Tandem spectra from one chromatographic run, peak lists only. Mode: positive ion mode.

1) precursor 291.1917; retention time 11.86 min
[201.2050 3 / 203.1322 8 / 235.0923 13 / 249.1361 100 / 259.1338 17 / 273.1469 8]

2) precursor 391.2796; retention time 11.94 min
[71.0948 7 / 113.1416 24 / 148.9739 83 / 166.9720 15 / 261.0170 27 / 279.1113 100 / 373.2312 6]

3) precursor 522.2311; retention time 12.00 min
[337.1888 100 / 449.1860 73 / 461.9932 12 / 464.1201 9 / 466.1842 5 / 477.5345 7 / 478.9771 4 / 486.3775 6 / 500.3402 4 / 503.4007 7 / 504.4951 71 / 505.2393 49 / 506.2611 7 / 513.3356 12]

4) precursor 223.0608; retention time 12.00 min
[105.0322 10 / 145.0627 5 / 163.1457 1 / 164.9552 4 / 180.1075 1 / 191.0830 2 / 196.9297 1 / 205.0984 3 / 205.1553 1 / 205.1906 1 / 207.0291 21 / 209.0085 13 / 210.9874 1 / 223.0605 100]

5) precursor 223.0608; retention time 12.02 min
[165.1628 6 / 167.1889 5 / 177.1095 13 / 205.1370 22 / 206.9945 100 / 209.0932 5]

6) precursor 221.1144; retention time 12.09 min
[137.1194 3 / 161.0707 5 / 165.0199 100 / 179.0719 14 / 203.0840 47]

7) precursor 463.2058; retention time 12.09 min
[275.0039 28 / 351.0342 20 / 353.1841 5 / 354.1863 30 / 355.1896 15 / 406.1560 11 / 407.0959 100 / 407.1572 9]

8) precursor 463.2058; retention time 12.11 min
[353.0872 3 / 354.2884 4 / 355.1545 7 / 384.1912 3 / 403.0988 4 / 405.2318 5 / 406.1791 11 / 407.0677 100 / 427.2925 3 / 445.1823 10 / 446.1775 12 / 454.9507 3]

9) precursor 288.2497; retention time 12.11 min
[106.0849 100 / 178.0684 10 / 227.1972 44 / 270.2392 5 / 288.2484 6]

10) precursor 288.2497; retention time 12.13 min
[106.0402 100 / 227.1461 46 / 270.2520 19 / 271.2221 9]

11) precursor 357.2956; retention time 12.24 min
[105.0321 5 / 115.0375 16 / 227.9219 5 / 267.9643 38 / 298.8424 5 / 316.8539 100 / 317.8560 5 / 326.8486 20]

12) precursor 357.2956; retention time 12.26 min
[113.0993 6 / 115.0346 35 / 132.9855 21 / 227.1612 18 / 237.0415 4 / 245.1069 100 / 296.9056 8 / 313.2717 3 / 322.2253 4 / 325.2131 4 / 339.1680 37 / 340.3003 12 / 341.0063 18 / 348.8114 6]

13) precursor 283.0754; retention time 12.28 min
[133.1326 10 / 165.2032 4 / 195.1258 4 / 205.1424 5 / 221.1143 5 / 223.0606 26 / 227.2481 9 / 237.1914 11 / 241.1296 5 / 247.1668 27 / 251.2650 29 / 255.1133 6 / 265.1966 100 / 266.2732 7]

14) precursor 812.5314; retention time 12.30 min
[207.9155 84 / 465.2960 5 / 548.3959 5 / 605.6813 62 / 606.6422 4 / 627.6157 87 / 639.6893 5 / 643.4496 4 / 645.6901 5 / 714.5745 43 / 725.6940 100 / 768.3425 4 / 794.5186 8 / 795.4078 5]

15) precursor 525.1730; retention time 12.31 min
[147.1147 7 / 239.0433 5 / 337.0188 63 / 413.0490 37 / 469.1108 100 / 525.1719 50]

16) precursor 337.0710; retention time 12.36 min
[98.9826 3 / 105.0318 2 / 138.1259 3 / 141.0678 6 / 151.0132 10 / 159.0783 3 / 163.0130 15 / 175.0127 9 / 181.0224 2 / 227.0432 7 / 227.9210 3 / 239.0423 2 / 254.1715 2 / 337.0701 100]

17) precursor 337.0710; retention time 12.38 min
[223.2439 7 / 237.2146 5 / 245.1939 8 / 249.2499 8 / 255.1284 6 / 259.1285 10 / 277.0324 15 / 279.2724 6 / 291.2995 9 / 295.2603 11 / 301.1480 8 / 302.1109 6 / 309.3685 6 / 319.1804 100]

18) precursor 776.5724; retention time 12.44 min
[283.2599 7 / 456.1982 9 / 545.2158 7 / 591.6465 100 / 592.5458 7 / 614.1250 7 / 647.4767 8 / 655.4717 8 / 678.8525 7 / 691.2975 17 / 705.5530 7 / 758.4783 38 / 759.6146 20 / 767.3083 7]

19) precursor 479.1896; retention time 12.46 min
[117.0084 3 / 147.1147 4 / 149.0340 4 / 179.0442 7 / 181.0234 39 / 193.0595 4 / 245.0901 4 / 369.1772 100 / 423.1272 5 / 447.1627 20 / 479.1886 11]

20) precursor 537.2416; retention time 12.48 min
[149.0427 28 / 167.0529 6 / 181.0230 6 / 281.0473 20 / 282.0476 20 / 299.0575 29 / 300.0570 29 / 345.9690 8 / 360.0202 7 / 369.1769 100 / 415.0339 6 / 416.0309 27 / 447.1627 19 / 479.1884 6]

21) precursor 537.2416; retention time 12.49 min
[281.1025 3 / 282.1194 4 / 477.2258 4 / 479.1861 100 / 504.2730 11 / 519.2015 9 / 520.1785 33]

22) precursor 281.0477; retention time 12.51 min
[104.9693 3 / 123.1576 8 / 161.1875 5 / 179.1920 8 / 183.1739 3 / 207.0815 12 / 221.0693 12 / 222.9659 4 / 225.1073 4 / 227.1245 3 / 235.1565 25 / 245.1522 14 / 246.2299 5 / 263.2276 100]

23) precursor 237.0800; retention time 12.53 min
[116.9664 100 / 134.9767 10 / 195.0331 64]

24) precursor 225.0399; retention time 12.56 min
[105.0321 100 / 121.0266 6 / 147.0418 10 / 165.0523 4 / 166.9547 5 / 197.0929 3 / 207.1708 4 / 210.0644 4]

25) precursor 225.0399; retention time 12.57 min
[105.0058 100 / 125.1419 5 / 137.1656 9 / 150.1563 5 / 165.1006 7 / 169.0434 7 / 179.2218 23 / 181.1383 5 / 189.2230 30 / 193.1000 5 / 197.1643 7 / 207.1957 94 / 208.0339 15 / 208.9374 43]

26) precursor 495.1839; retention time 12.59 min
[127.0137 9 / 179.0441 11 / 181.0234 33 / 195.0387 10 / 209.0541 7 / 227.0433 5 / 283.1053 18 / 313.1154 54 / 369.1772 95 / 383.0602 6 / 439.1219 100 / 495.1831 82]

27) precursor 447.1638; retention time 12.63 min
[141.0511 21 / 289.0639 21 / 307.2790 13 / 311.3242 11 / 327.2583 8 / 335.0324 10 / 369.1333 12 / 391.1078 100 / 398.0725 14 / 415.0368 9 / 428.8352 19 / 429.4583 10 / 430.2307 11 / 431.1384 17]

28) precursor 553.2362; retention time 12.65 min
[463.8975 5 / 479.2891 5 / 480.2619 7 / 493.2741 11 / 494.2942 5 / 495.2015 100 / 497.2616 4 / 509.1443 5 / 511.3879 5 / 535.0847 28 / 536.1817 12 / 542.1664 11 / 544.6807 12 / 547.3873 4]

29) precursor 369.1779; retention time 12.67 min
[180.9739 100 / 182.1149 6 / 249.0878 18 / 257.1584 7 / 281.1287 8 / 283.1939 6 / 293.1901 6 / 295.2477 7 / 309.2192 20 / 311.2242 91 / 313.1290 76 / 327.1103 38 / 337.2387 9 / 351.2374 71]

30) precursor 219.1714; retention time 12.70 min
[89.1160 17 / 101.1107 8 / 121.0841 6 / 145.0898 68 / 149.1340 34 / 159.1815 7 / 163.1028 56 / 173.1822 11 / 175.2252 16 / 178.0108 61 / 191.1125 36 / 201.1726 100 / 202.1268 5 / 203.1593 51]

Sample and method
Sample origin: Homo sapiens
Mass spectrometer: LTQ Orbitrap Velos
Preparation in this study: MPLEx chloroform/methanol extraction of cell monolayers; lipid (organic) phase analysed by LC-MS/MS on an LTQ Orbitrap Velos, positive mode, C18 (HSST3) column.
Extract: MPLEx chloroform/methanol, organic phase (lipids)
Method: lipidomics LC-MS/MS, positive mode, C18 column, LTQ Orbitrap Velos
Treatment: mock infection
Time: 12 h
Material: cultured lung cells, lipid extract
Strain: Calu-3
Data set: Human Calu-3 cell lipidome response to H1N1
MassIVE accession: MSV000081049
